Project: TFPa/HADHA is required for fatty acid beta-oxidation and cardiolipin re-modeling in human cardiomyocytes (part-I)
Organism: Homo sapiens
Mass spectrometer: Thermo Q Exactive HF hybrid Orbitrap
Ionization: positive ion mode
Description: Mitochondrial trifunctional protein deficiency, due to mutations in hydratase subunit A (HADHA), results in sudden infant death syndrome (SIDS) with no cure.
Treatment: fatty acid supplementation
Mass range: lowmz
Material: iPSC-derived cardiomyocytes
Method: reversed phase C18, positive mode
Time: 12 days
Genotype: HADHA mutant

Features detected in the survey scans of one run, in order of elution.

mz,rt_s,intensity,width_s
182.1368,357,2.7e5,5
194.6405,357,2.3e5,3
190.8972,357,2.7e6,4
766.5734,357,1.9e6,4
279.1679,357,3.5e5,2
800.5550,357,3.2e5,4
190.9028,358,1.6e6,4
756.8520,358,7.4e5,2
768.4154,358,5.8e5,3
660.5552,358,4.5e5,4
191.1532,358,4.2e5,4
706.5652,358,3.9e5,3
198.1770,358,2.5e5,2
300.1442,358,2.2e5,4
304.2133,358,8.1e5,5
774.0934,358,5.3e5,2
737.5163,358,5.2e5,4
125.1073,358,2.7e5,6
804.5890,359,1.2e6,5
833.6500,359,7.8e5,5
124.9998,359,5.9e5,5
684.5562,359,4.4e5,3
710.5724,359,3.9e5,3
203.1647,359,2.3e5,2
890.6635,360,8.0e5,3
304.2069,360,6.1e5,4
202.9136,360,4.3e5,4
734.6047,360,8.1e5,4
783.5687,360,2.9e5,3
840.5704,360,2.6e5,3
159.0302,361,8.7e5,3
800.6076,361,7.8e5,4
811.0988,361,5.6e5,2
216.0951,361,6.7e5,2
1193.9107,361,4.1e5,3
789.6857,361,2.2e6,5
794.7368,361,6.9e5,5
236.0736,361,6.9e5,2
759.5740,361,2.7e5,8
197.4070,362,2.3e6,6
800.1086,362,1.5e6,5
788.2139,362,5.1e5,4
762.2497,362,7.7e5,5
816.3746,362,7.6e5,5
763.2027,362,3.0e5,5
735.6076,363,3.7e5,5
766.5732,363,2.2e6,5
816.3969,363,8.4e5,6
781.5945,363,7.6e5,3
558.5093,363,6.6e5,4
817.4488,363,2.7e5,4
844.6063,364,3.0e6,5
826.6320,364,1.6e6,4
203.6542,364,1.2e6,4
203.6602,364,7.8e5,4
740.5586,364,6.0e5,3
203.9051,364,5.7e5,4
791.5601,364,3.7e5,5
199.1425,364,6.5e5,3
199.1481,364,4.5e5,3
199.3985,364,2.3e5,3
762.6420,364,2.2e5,4
827.6338,365,8.0e5,4
164.1362,365,4.1e5,12
822.5987,365,1.4e6,4
716.5584,365,1.0e6,3
192.6388,365,7.9e5,4
629.5497,365,5.9e5,3
192.6442,365,4.3e5,4
760.6219,365,3.9e5,5
192.8899,365,3.9e5,3
199.3936,365,3.7e5,3
203.9109,365,2.4e5,4
794.5586,366,4.1e5,4
141.0003,366,3.0e6,51
599.5037,367,2.7e5,3
744.5518,367,2.4e5,8
792.5510,367,2.0e6,5
617.5136,367,6.4e5,4
735.5729,367,5.6e5,20
663.5701,367,3.6e5,7
301.2161,367,3.1e5,3
579.5348,367,2.9e5,5
732.5529,367,2.4e5,3
199.6558,367,2.1e5,4
836.6136,367,2.0e6,7
820.6203,367,6.6e5,3
655.4697,367,4.5e5,3
805.5936,367,2.3e5,4
783.5711,367,2.1e5,5
524.5400,368,1.2e6,3
325.2203,368,3.9e5,6
718.6337,368,3.9e5,3
704.6188,368,2.9e5,3
744.5901,368,2.4e5,4
338.2324,368,2.4e5,4
776.6161,368,3.0e6,6
837.6839,368,1.6e6,5
301.1408,368,1.5e6,7
742.5363,368,1.2e6,4
833.6499,368,6.9e5,4
413.2659,368,4.0e5,5
783.6360,369,2.5e5,3
152.0472,369,2.2e5,5
764.5178,369,2.1e5,2
691.5270,369,2.7e5,4
838.6863,370,6.9e5,6
846.6352,370,4.1e5,3
723.5630,370,4.0e5,5
604.5067,370,2.8e5,3
685.2036,370,2.6e5,3
302.1441,370,2.6e5,5
890.6630,370,1.5e6,6
1154.0754,370,1.4e6,3
787.6672,370,1.4e6,5
589.4802,370,8.9e5,6
800.5564,370,6.8e5,3
667.6704,370,6.7e5,3
688.5853,370,6.6e5,5
124.0870,370,3.8e5,28
1155.0183,370,3.6e5,3
684.2025,370,3.5e5,4
834.6531,370,3.4e5,4
862.6292,370,3.3e5,5
744.6496,370,2.5e5,3
686.2016,370,2.5e5,1
610.5868,370,1.6e6,3
653.6554,370,1.5e6,3
681.4854,370,4.7e5,3
1132.0923,370,3.3e5,3
692.5247,370,3.2e5,4
141.6348,370,2.9e5,4
624.6037,370,2.6e5,2
730.6346,370,2.3e5,3
549.4880,371,3.6e5,6
916.6786,371,3.3e5,3
870.6224,371,2.1e5,3
768.5511,371,2.8e6,7
756.6339,371,1.3e6,4
339.2894,371,5.0e5,7
643.5292,371,4.8e5,3
804.6359,371,4.0e5,3
1134.7849,371,2.4e5,2
738.6247,371,2.2e5,2
311.2582,372,3.0e5,4
686.5718,373,1.5e6,6
186.6389,373,1.3e6,4
802.6318,373,1.2e6,14
188.8909,373,3.5e5,4
782.6501,373,2.7e5,3
637.6607,373,2.6e5,2
605.5494,373,1.5e6,4
186.6443,373,8.7e5,4
716.5586,373,8.1e5,5
188.6401,373,7.5e5,4
186.8897,373,4.9e5,5
188.6455,373,4.8e5,5
186.8950,373,4.0e5,4
810.6371,373,3.6e5,4
732.5534,373,2.7e5,9
847.6890,373,2.4e5,3
736.5780,373,2.3e5,2
142.0039,374,2.6e5,2
703.5752,374,2.2e5,9
784.5844,374,1.2e6,5
680.4803,374,2.6e5,2
773.6538,375,3.0e6,4
776.5564,375,1.8e6,7
769.5547,375,1.3e6,6
313.2734,375,8.5e5,5
191.0703,375,7.7e5,22
814.6859,375,7.2e5,11
337.2735,375,6.4e5,5
593.5139,375,4.2e5,3
167.0338,375,3.7e5,11
532.4393,375,3.6e5,20
822.6000,375,1.9e6,4
805.6792,375,1.1e6,4
575.5030,375,1.0e6,4
631.4698,376,6.3e5,4
135.0838,376,5.2e5,35
916.6787,376,4.9e5,5
862.6297,376,4.4e5,4
592.5661,376,1.6e6,4
823.6034,376,1.1e6,4
777.6200,376,5.8e5,4
853.6770,376,5.5e5,3
694.6345,376,3.6e5,4
680.6187,376,3.6e5,3
750.5579,376,2.7e5,5
692.5262,376,2.4e5,4
830.6470,377,7.3e5,3
808.6651,377,4.9e5,3
794.5662,377,4.8e5,5
768.5878,377,4.6e5,5
846.6342,377,4.3e5,4
614.5483,377,4.0e5,3
574.5558,377,3.9e5,4
632.4729,377,3.1e5,2
917.6816,377,2.6e5,4
